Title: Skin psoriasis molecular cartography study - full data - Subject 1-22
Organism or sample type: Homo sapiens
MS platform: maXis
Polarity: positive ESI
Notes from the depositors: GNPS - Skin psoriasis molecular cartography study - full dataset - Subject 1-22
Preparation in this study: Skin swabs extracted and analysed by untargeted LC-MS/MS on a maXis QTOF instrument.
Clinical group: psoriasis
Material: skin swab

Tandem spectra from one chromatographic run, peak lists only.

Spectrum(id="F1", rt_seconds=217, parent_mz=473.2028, msms={133.083: 15, 183.099: 13, 184.094: 9, 199.978: 7, 227.081: 8, 233.077: 7, 235.094: 9, 245.113: 7, 268.806: 9, 270.059: 7, 270.150: 12, 331.176: 7, 359.172: 7, 419.200: 8, 420.228: 9, 433.199: 8, 445.175: 7, 473.199: 100})

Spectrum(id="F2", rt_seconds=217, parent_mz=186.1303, msms={79.024: 7, 93.037: 21, 97.963: 8, 127.089: 11, 128.885: 3, 145.087: 10, 145.104: 27, 161.101: 5, 163.115: 100, 177.023: 13, 181.126: 37, 186.130: 57})

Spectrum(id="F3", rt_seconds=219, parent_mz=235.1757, msms={86.097: 14, 137.058: 2, 145.053: 3, 165.070: 2, 177.088: 1, 188.965: 2, 195.094: 2, 211.930: 2, 211.958: 3, 219.142: 3, 229.036: 1, 235.179: 100})

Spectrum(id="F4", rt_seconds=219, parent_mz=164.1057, msms={127.093: 16, 164.105: 100})

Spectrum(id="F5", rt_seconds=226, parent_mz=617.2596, msms={132.073: 16, 155.051: 20, 177.111: 16, 283.158: 23, 306.977: 13, 314.081: 13, 335.148: 12, 371.228: 16, 463.106: 18, 467.246: 12, 477.973: 17, 478.018: 13, 540.013: 30, 547.120: 12, 577.260: 16, 599.310: 11, 615.237: 18, 617.267: 100})

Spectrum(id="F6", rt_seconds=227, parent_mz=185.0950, msms={93.038: 8, 95.046: 7, 121.067: 13, 127.091: 9, 145.103: 34, 160.971: 7, 161.104: 8, 163.115: 100, 164.118: 3, 165.972: 7, 181.124: 38})

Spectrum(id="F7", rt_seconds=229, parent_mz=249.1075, msms={102.977: 11, 110.067: 4, 124.088: 13, 133.966: 14, 189.039: 14, 189.129: 13, 211.126: 10, 220.003: 5, 231.051: 9, 237.090: 13, 249.106: 100})

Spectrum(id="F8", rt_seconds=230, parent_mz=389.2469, msms={84.912: 12, 132.105: 14, 148.085: 13, 189.067: 14, 191.124: 13, 195.097: 16, 204.065: 12, 224.967: 10, 227.130: 13, 245.074: 14, 278.930: 12, 305.101: 14, 352.259: 17, 355.227: 10, 369.170: 10, 371.136: 17, 371.213: 13, 389.251: 100})

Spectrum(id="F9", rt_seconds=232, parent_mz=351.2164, msms={121.031: 14, 125.095: 11, 154.885: 14, 169.937: 9, 200.116: 11, 229.158: 16, 276.001: 11, 302.946: 8, 314.107: 13, 317.220: 13, 325.056: 15, 331.190: 8, 333.175: 11, 333.193: 10, 334.237: 16, 349.169: 9, 349.196: 18, 351.211: 100})

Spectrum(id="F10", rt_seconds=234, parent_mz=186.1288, msms={77.008: 4, 100.062: 6, 103.075: 5, 120.061: 3, 127.094: 4, 128.095: 8, 140.093: 3, 145.105: 4, 159.964: 3, 163.115: 100, 164.112: 7, 165.119: 2, 181.126: 23, 183.126: 3, 186.131: 84})

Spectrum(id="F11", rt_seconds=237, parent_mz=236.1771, msms={86.097: 100, 87.098: 15, 146.961: 12, 150.990: 19, 158.099: 9, 173.066: 15, 188.971: 14, 189.158: 14, 192.115: 12, 195.100: 12, 196.139: 18})

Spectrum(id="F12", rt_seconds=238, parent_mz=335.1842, msms={113.056: 17, 209.086: 12, 211.027: 11, 212.106: 14, 218.963: 12, 247.070: 16, 248.168: 12, 249.066: 12, 252.985: 14, 265.085: 20, 275.115: 18, 277.102: 14, 313.021: 19, 317.182: 14, 320.213: 11, 333.136: 14, 333.197: 18, 335.183: 100})

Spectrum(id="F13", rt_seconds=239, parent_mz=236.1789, msms={86.094: 100, 151.092: 10, 177.077: 10, 177.125: 13, 212.995: 15})

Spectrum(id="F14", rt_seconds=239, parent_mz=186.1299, msms={95.008: 6, 98.988: 5, 121.065: 7, 127.089: 11, 135.086: 6, 140.996: 6, 145.100: 22, 163.115: 99, 164.113: 17, 181.122: 49, 186.129: 100})

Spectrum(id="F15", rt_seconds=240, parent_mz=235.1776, msms={86.096: 12, 125.032: 2, 195.137: 2, 199.149: 2, 210.014: 3, 218.021: 2, 229.997: 2, 235.180: 100})

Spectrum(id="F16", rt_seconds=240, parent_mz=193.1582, msms={153.058: 64, 156.143: 71, 177.174: 48, 193.155: 100})

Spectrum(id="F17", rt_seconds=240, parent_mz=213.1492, msms={123.115: 50, 125.986: 55, 142.087: 33, 144.000: 100, 144.998: 42, 172.955: 44, 176.147: 19, 177.110: 37, 207.956: 58, 211.222: 35})

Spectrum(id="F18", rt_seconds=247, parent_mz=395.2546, msms={113.061: 17, 125.037: 12, 159.102: 6, 163.032: 12, 199.114: 13, 204.127: 8, 212.199: 100, 244.102: 10, 265.111: 8, 283.175: 10, 285.040: 10, 285.168: 7, 291.117: 7, 292.075: 7, 307.144: 8, 337.100: 7, 393.188: 8, 395.249: 53})

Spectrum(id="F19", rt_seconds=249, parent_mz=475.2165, msms={176.082: 12, 195.105: 10, 197.081: 13, 240.096: 11, 265.130: 11, 267.014: 14, 277.094: 9, 285.133: 10, 291.076: 9, 299.107: 15, 356.984: 13, 391.071: 13, 395.030: 11, 419.266: 13, 437.132: 11, 459.290: 12, 473.256: 12, 475.213: 100})

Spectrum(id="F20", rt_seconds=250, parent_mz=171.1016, msms={85.059: 8, 93.069: 11, 99.039: 13, 119.027: 8, 125.092: 27, 131.932: 6, 143.050: 10, 153.091: 8, 154.093: 8, 171.100: 100})

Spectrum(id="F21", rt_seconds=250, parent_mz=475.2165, msms={160.933: 5, 167.071: 5, 250.105: 5, 257.929: 7, 261.109: 5, 299.119: 6, 309.063: 10, 311.040: 5, 313.124: 7, 336.963: 5, 343.177: 12, 359.127: 8, 406.882: 4, 409.022: 5, 419.206: 5, 421.070: 6, 472.253: 5, 475.212: 100})

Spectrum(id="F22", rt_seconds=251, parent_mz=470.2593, msms={135.098: 17, 157.052: 34, 163.075: 13, 171.003: 17, 175.134: 18, 181.084: 15, 291.145: 100, 292.143: 18, 301.141: 13, 323.215: 17, 346.152: 13, 379.200: 21, 418.180: 14, 420.212: 17, 426.017: 12, 453.228: 24, 454.231: 29, 467.272: 14})

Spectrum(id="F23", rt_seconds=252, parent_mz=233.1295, msms={86.098: 16, 91.052: 12, 113.964: 7, 168.948: 16, 185.108: 4, 192.942: 12, 206.106: 14, 210.064: 13, 210.114: 10, 210.957: 9, 217.083: 9, 218.106: 8, 219.110: 6, 231.105: 8, 233.130: 100})

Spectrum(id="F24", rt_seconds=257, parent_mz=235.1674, msms={86.097: 100, 99.981: 4, 116.990: 9, 124.087: 11, 131.970: 12, 198.999: 10, 205.107: 13, 214.031: 3})

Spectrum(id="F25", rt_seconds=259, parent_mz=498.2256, msms={89.064: 12, 93.069: 8, 119.084: 10, 133.087: 24, 134.094: 7, 177.124: 9, 195.121: 10, 234.145: 12, 235.117: 14, 283.098: 8, 353.223: 9, 381.006: 9, 436.209: 9, 457.198: 100, 458.205: 18, 475.204: 35, 476.215: 9, 476.309: 8})

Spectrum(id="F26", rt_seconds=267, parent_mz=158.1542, msms={114.870: 6, 115.959: 13, 131.087: 14, 158.152: 100})

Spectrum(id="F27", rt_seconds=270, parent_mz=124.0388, msms={123.026: 23, 123.055: 26, 123.086: 17, 124.039: 57, 124.059: 13, 124.086: 100})

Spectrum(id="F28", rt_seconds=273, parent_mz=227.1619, msms={95.085: 6, 109.100: 5, 119.010: 3, 119.042: 4, 127.070: 2, 127.108: 3, 133.102: 5, 167.995: 4, 168.037: 4, 175.101: 5, 181.978: 4, 186.957: 4, 193.159: 7, 205.021: 3, 209.148: 4, 227.161: 100})

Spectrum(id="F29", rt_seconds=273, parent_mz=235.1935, msms={86.095: 100, 125.033: 12, 141.002: 22, 193.080: 18, 217.102: 8, 218.102: 4, 219.116: 14})

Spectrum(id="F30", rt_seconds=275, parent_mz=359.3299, msms={132.102: 14, 137.059: 11, 150.066: 13, 163.073: 8, 229.016: 10, 231.089: 6, 240.232: 100, 241.234: 58, 259.048: 9, 289.101: 4, 301.116: 10, 306.985: 8})

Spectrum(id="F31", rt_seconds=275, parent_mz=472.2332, msms={99.079: 9, 113.060: 10, 133.086: 32, 137.058: 11, 145.100: 8, 177.116: 14, 243.035: 7, 265.211: 7, 275.186: 6, 287.144: 7, 294.176: 15, 309.084: 7, 309.187: 7, 333.188: 7, 389.213: 9, 393.207: 8, 453.202: 7, 472.233: 100})

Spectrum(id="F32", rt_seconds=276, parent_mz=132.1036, msms={86.096: 26, 114.960: 10, 132.101: 100})

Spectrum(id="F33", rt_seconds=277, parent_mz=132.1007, msms={124.014: 17, 132.103: 100})

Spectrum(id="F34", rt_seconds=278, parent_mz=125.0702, msms={84.959: 20, 120.982: 27, 125.073: 100})

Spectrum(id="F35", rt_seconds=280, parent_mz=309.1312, msms={90.970: 4, 101.063: 11, 147.119: 11, 150.062: 11, 267.188: 12, 274.272: 11, 293.211: 7, 309.127: 100})

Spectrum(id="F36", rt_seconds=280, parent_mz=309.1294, msms={84.957: 4, 97.064: 7, 123.041: 5, 160.030: 4, 227.177: 4, 236.251: 2, 242.009: 2, 263.095: 4, 268.947: 4, 275.165: 4, 285.134: 4, 290.094: 4, 293.209: 3, 307.163: 3, 307.183: 3, 309.130: 100})

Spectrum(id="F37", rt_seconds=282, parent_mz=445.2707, msms={133.092: 5, 135.076: 5, 168.042: 6, 174.134: 6, 189.133: 6, 206.043: 16, 221.136: 5, 240.232: 73, 241.237: 21, 254.117: 5, 276.964: 6, 307.270: 11, 308.272: 5, 309.276: 5, 343.171: 4, 397.229: 5, 429.261: 8, 445.274: 100})

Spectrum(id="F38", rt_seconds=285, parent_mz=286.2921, msms={101.062: 3, 183.171: 5, 240.232: 100, 241.233: 21, 268.175: 3, 286.293: 31})

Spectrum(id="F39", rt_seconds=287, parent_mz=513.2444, msms={80.052: 6, 87.046: 9, 89.061: 8, 105.069: 4, 118.095: 4, 133.087: 15, 137.052: 4, 177.112: 7, 179.102: 4, 245.060: 3, 265.157: 4, 342.077: 3, 385.255: 3, 434.065: 3, 454.243: 3, 481.271: 4, 511.249: 3, 513.243: 100})

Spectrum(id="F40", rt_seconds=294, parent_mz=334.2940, msms={203.021: 25, 205.011: 21, 239.107: 21, 251.239: 12, 264.987: 12, 271.199: 22, 279.228: 24, 282.898: 21, 298.274: 14, 316.294: 9, 328.932: 14, 334.291: 100})

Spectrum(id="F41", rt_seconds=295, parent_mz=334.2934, msms={110.061: 19, 111.086: 15, 163.078: 22, 207.137: 11, 240.901: 16, 241.040: 14, 278.104: 12, 280.268: 12, 287.078: 11, 291.029: 11, 311.923: 4, 316.293: 20, 317.218: 10, 317.311: 8, 332.279: 14, 334.290: 100})

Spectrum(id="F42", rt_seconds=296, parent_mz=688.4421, msms={113.059: 5, 133.085: 6, 135.103: 6, 177.108: 11, 184.080: 5, 197.195: 7, 250.253: 8, 263.235: 8, 267.188: 6, 280.259: 32, 281.264: 8, 298.278: 12, 316.282: 100, 317.291: 13, 319.202: 5, 351.160: 9, 377.220: 5, 501.277: 6})

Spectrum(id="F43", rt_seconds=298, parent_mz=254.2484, msms={95.086: 7, 112.115: 14, 166.097: 10, 177.028: 9, 194.187: 12, 224.236: 9, 236.231: 9, 237.064: 9, 237.239: 21, 238.078: 7, 254.250: 100})

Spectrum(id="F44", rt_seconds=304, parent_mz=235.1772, msms={86.097: 18, 87.096: 2, 119.050: 2, 126.026: 1, 217.051: 2, 217.109: 4, 217.179: 3, 226.031: 2, 235.179: 100})

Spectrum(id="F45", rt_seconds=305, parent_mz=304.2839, msms={117.089: 8, 172.133: 5, 177.083: 4, 207.081: 4, 218.113: 6, 238.256: 6, 242.073: 7, 243.210: 7, 257.039: 6, 268.258: 13, 269.195: 4, 281.931: 5, 286.284: 13, 287.273: 8, 289.703: 2, 304.282: 100})

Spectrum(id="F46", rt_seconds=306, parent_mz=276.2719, msms={91.045: 2, 177.133: 6, 183.938: 3, 184.204: 10, 185.206: 11, 198.131: 4, 201.175: 9, 217.109: 6, 229.989: 9, 234.976: 7, 236.944: 5, 256.261: 6, 258.157: 6, 269.132: 4, 274.280: 18, 276.269: 100})

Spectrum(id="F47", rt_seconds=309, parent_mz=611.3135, msms={89.064: 100, 115.073: 47, 117.089: 64, 133.086: 55, 155.064: 41, 181.041: 62, 241.047: 40, 278.174: 36, 279.178: 40, 287.152: 32, 304.846: 39, 311.201: 51, 343.966: 35, 355.085: 49, 382.054: 35, 481.210: 39, 608.300: 36, 609.326: 45})

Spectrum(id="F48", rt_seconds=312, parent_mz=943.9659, msms={118.093: 100, 133.084: 90, 175.130: 72, 236.108: 88, 247.009: 59, 292.156: 59, 301.965: 61, 307.982: 72, 317.169: 86, 330.297: 61, 439.215: 61, 457.658: 70, 584.734: 67, 682.653: 61, 723.400: 67, 877.221: 75, 901.011: 68, 903.250: 70})

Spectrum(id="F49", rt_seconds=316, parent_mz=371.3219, msms={149.095: 2, 211.206: 4, 212.233: 2, 268.264: 100, 269.267: 21, 292.120: 2})

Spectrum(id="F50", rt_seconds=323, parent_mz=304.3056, msms={91.053: 52, 97.099: 10, 120.064: 13, 136.109: 72, 261.055: 13, 263.103: 10, 302.302: 28, 304.303: 100})

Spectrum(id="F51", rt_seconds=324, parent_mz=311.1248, msms={155.100: 22, 182.912: 40, 189.125: 26, 195.153: 32, 268.256: 27, 309.146: 27, 309.175: 15, 309.297: 100})

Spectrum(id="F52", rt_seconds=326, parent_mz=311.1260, msms={121.063: 12, 136.083: 7, 141.164: 11, 142.941: 28, 212.105: 4, 251.154: 6, 273.184: 7, 279.754: 15, 292.199: 9, 293.239: 6, 294.277: 11, 295.261: 13, 305.908: 8, 309.211: 12, 311.128: 100})

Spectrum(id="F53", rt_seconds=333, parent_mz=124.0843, msms={96.939: 8, 124.088: 100})

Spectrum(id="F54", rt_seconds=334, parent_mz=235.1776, msms={86.097: 16, 165.128: 3, 173.956: 2, 235.178: 100})

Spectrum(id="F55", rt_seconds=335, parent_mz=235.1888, msms={86.096: 100, 109.104: 25, 176.076: 18, 177.055: 32, 199.149: 27})

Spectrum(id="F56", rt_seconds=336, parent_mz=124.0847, msms={107.068: 11, 124.087: 100})

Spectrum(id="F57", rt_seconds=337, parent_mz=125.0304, msms={124.041: 47, 124.086: 100, 125.077: 56, 125.156: 9})

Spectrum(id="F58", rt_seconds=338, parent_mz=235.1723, msms={86.098: 100, 125.034: 32, 176.083: 30, 217.106: 30, 228.971: 25})

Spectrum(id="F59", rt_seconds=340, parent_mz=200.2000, msms={96.920: 13, 123.081: 8, 139.041: 11, 159.133: 7, 183.173: 10, 196.982: 12, 200.203: 100})

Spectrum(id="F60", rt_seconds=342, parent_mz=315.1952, msms={109.101: 30, 139.109: 37, 167.044: 37, 185.042: 32, 187.111: 100, 201.025: 34, 226.032: 20, 232.933: 22, 239.092: 7, 251.167: 10, 257.150: 20, 296.211: 29, 296.292: 95, 297.135: 29, 297.290: 17, 298.298: 24, 313.249: 25})

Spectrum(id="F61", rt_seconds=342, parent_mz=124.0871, msms={123.090: 15, 124.039: 44, 124.087: 100})

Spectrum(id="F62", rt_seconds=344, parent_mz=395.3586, msms={125.070: 20, 161.999: 8, 197.195: 27, 198.183: 21, 224.199: 12, 323.334: 5, 343.272: 11, 347.167: 8, 373.238: 6, 377.363: 17, 393.267: 9, 393.380: 28, 395.363: 100})

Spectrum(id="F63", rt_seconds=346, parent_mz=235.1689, msms={86.098: 100, 192.951: 9})

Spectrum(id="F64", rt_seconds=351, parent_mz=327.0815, msms={91.053: 12, 146.067: 17, 163.113: 16, 171.090: 22, 183.179: 13, 217.115: 14, 222.074: 13, 224.103: 10, 226.994: 21, 227.081: 14, 234.036: 10, 258.148: 14, 283.224: 5, 285.277: 13, 296.291: 19, 309.316: 14, 325.317: 6, 327.079: 100})

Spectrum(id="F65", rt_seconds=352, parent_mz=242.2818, msms={177.978: 9, 202.010: 7, 242.282: 100})

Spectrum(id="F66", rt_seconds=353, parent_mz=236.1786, msms={86.097: 100, 87.100: 45, 125.030: 18, 182.073: 12, 229.997: 20})

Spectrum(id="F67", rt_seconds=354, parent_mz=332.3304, msms={91.052: 24, 164.139: 7, 217.140: 7, 225.036: 6, 255.226: 5, 262.253: 6, 271.019: 7, 295.289: 5, 299.054: 6, 330.285: 8, 332.334: 100})

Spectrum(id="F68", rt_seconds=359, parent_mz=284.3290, msms={101.059: 9, 127.147: 7, 133.968: 6, 157.082: 4, 173.111: 2, 198.044: 6, 231.143: 9, 251.173: 7, 265.222: 7, 266.205: 12, 267.231: 6, 282.083: 5, 284.332: 100})

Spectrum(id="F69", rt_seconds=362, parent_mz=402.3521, msms={96.091: 13, 145.051: 14, 152.108: 8, 156.984: 7, 185.137: 11, 233.060: 8, 239.241: 26, 283.261: 100, 284.264: 15, 296.286: 8, 319.286: 8, 320.025: 9, 320.296: 10, 324.252: 7, 359.183: 8, 381.164: 12, 399.165: 8, 400.206: 7})

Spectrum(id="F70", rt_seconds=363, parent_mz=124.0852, msms={123.089: 10, 123.966: 8, 124.039: 33, 124.086: 100})

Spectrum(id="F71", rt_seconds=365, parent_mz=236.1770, msms={86.097: 100, 125.965: 24, 162.054: 14, 179.108: 19})

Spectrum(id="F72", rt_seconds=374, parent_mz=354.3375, msms={137.000: 31, 177.132: 38, 223.186: 43, 230.145: 40, 258.973: 31, 281.316: 11, 307.077: 34, 310.108: 23, 313.286: 32, 324.349: 21, 331.302: 100, 332.309: 37, 334.683: 12, 349.315: 34})

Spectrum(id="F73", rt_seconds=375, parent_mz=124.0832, msms={101.579: 3, 124.086: 100})

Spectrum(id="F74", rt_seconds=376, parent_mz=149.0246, msms={115.004: 3, 149.023: 100})
